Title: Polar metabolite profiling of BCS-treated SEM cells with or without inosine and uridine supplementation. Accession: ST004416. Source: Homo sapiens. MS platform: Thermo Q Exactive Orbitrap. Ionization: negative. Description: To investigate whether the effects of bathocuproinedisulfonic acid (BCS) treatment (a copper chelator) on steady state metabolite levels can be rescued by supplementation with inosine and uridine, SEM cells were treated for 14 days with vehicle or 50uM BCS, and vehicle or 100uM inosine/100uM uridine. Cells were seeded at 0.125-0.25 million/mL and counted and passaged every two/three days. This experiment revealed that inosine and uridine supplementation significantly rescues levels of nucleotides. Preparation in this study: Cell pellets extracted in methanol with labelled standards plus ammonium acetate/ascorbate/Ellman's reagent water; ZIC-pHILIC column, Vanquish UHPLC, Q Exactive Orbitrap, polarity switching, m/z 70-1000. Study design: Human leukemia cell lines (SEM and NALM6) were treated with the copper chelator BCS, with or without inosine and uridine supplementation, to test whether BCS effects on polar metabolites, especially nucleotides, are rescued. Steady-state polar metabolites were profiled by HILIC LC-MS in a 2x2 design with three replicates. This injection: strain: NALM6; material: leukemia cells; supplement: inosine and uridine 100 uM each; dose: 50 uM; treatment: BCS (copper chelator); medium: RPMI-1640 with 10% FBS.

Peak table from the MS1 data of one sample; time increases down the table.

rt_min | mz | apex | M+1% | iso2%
8.16 | 72.993 | 8.6e5 | - | -
8.16 | 114.029 | 7.8e5 | - | -
8.16 | 535.074 | 7.7e5 | - | -
8.16 | 682.130 | 6.9e5 | - | -
8.16 | 152.990 | 6.4e5 | - | -
8.18 | 131.036 | 1.8e6 | - | -
8.18 | 353.992 | 1.6e6 | - | -
8.26 | 83.014 | 1.8e6 | - | -
8.26 | 389.013 | 1.2e6 | - | -
8.29 | 128.008 | 9.9e5 | - | -
8.29 | 124.000 | 9.2e5 | - | -
8.31 | 176.091 | 1.0e6 | - | -
8.31 | 82.006 | 6.8e5 | - | -
8.37 | 73.029 | 1.5e6 | - | -
8.39 | 386.066 | 8.2e5 | - | -
8.41 | 115.001 | 7.3e5 | - | -
8.43 | 131.047 | 1.4e6 | - | -
8.43 | 88.012 | 1.3e6 | - | -
8.45 | 175.271 | 1.3e6 | - | -
8.45 | 395.064 | 1.3e6 | - | -
8.45 | 483.105 | 1.2e6 | - | -
8.45 | 174.781 | 1.2e6 | - | -
8.47 | 139.005 | 5.6e5 | - | -
8.49 | 152.061 | 9.0e5 | - | -
8.50 | 358.091 | 1.1e6 | - | -
8.52 | 102.056 | 1.2e6 | - | -
8.52 | 507.080 | 8.5e5 | - | -
8.52 | 365.036 | 7.0e5 | - | -
8.56 | 157.015 | 1.8e6 | - | -
8.56 | 278.060 | 1.3e6 | - | -
8.56 | 106.997 | 4.2e5 | - | -
8.58 | 83.014 | 1.1e6 | - | -
8.58 | 261.061 | 7.6e5 | - | -
8.58 | 344.060 | 5.6e5 | - | -
8.60 | 175.051 | 1.6e6 | - | -
8.60 | 394.949 | 1.1e6 | - | -
8.60 | 129.040 | 8.4e5 | - | -
8.60 | 295.067 | 7.0e5 | - | -
8.60 | 148.051 | 6.9e5 | - | -
8.60 | 293.052 | 6.3e5 | - | -
8.60 | 136.042 | 4.5e5 | - | -
8.62 | 247.046 | 1.4e6 | - | -
8.62 | 409.099 | 1.3e6 | - | -
8.62 | 182.059 | 8.5e5 | - | -
8.62 | 251.041 | 6.0e5 | - | -
8.62 | 460.078 | 5.1e5 | - | -
8.62 | 272.089 | 4.9e5 | - | -
8.62 | 141.021 | 4.5e5 | - | -
8.64 | 104.036 | 1.6e6 | - | -
8.64 | 396.998 | 1.0e6 | - | -
8.64 | 628.072 | 1.0e6 | - | -
8.64 | 174.042 | 6.7e5 | - | -
8.64 | 169.015 | 6.4e5 | - | -
8.64 | 686.124 | 5.4e5 | - | -
8.64 | 249.025 | 5.1e5 | - | -
8.66 | 74.025 | 1.5e6 | - | -
8.66 | 175.091 | 1.0e6 | - | -
8.66 | 138.987 | 6.2e5 | - | -
8.66 | 287.041 | 5.8e5 | - | -
8.66 | 244.059 | 5.7e5 | - | -
8.66 | 139.005 | 4.5e5 | - | -
8.66 | 235.046 | 3.1e5 | - | -
8.68 | 573.031 | 1.5e6 | 30 | -
8.68 | 124.000 | 1.0e6 | - | -
8.68 | 261.073 | 9.8e5 | - | -
8.68 | 407.063 | 7.7e5 | - | -
8.68 | 130.016 | 5.9e5 | - | -
8.68 | 226.997 | 3.6e5 | - | -
8.70 | 309.019 | 1.1e6 | - | -
8.70 | 525.036 | 6.1e5 | - | -
8.70 | 183.014 | 4.5e5 | - | -
8.70 | 324.065 | 4.3e5 | - | -
8.70 | 412.064 | 3.5e5 | - | -
8.70 | 127.053 | 2.5e5 | - | -
8.70 | 130.089 | 2.1e5 | - | -
8.72 | 137.042 | 7.6e5 | - | -
8.72 | 320.062 | 4.7e5 | - | -
8.72 | 362.993 | 3.0e5 | - | -
8.73 | 132.032 | 8.7e5 | - | -
8.73 | 453.088 | 6.0e5 | - | -
8.73 | 134.049 | 5.4e5 | - | -
8.73 | 503.016 | 4.2e5 | - | -
8.73 | 370.984 | 4.0e5 | - | -
8.73 | 697.054 | 3.4e5 | - | -
8.73 | 353.009 | 3.3e5 | - | -
8.73 | 187.026 | 2.9e5 | - | -
8.75 | 251.024 | 1.4e6 | - | -
8.75 | 369.021 | 1.1e6 | 34 | -
8.75 | 171.015 | 8.0e5 | - | -
8.75 | 678.075 | 7.4e5 | - | -
8.75 | 197.003 | 5.3e5 | - | -
8.75 | 279.072 | 3.6e5 | - | -
8.75 | 170.948 | 3.5e5 | - | -
8.75 | 126.021 | 3.4e5 | - | -
8.75 | 425.016 | 2.9e5 | - | -
8.75 | 493.063 | 2.9e5 | - | -
8.77 | 296.021 | 8.0e5 | - | -
8.77 | 354.028 | 5.1e5 | - | -
8.77 | 515.231 | 4.4e5 | - | -
8.77 | 306.065 | 4.3e5 | - | -
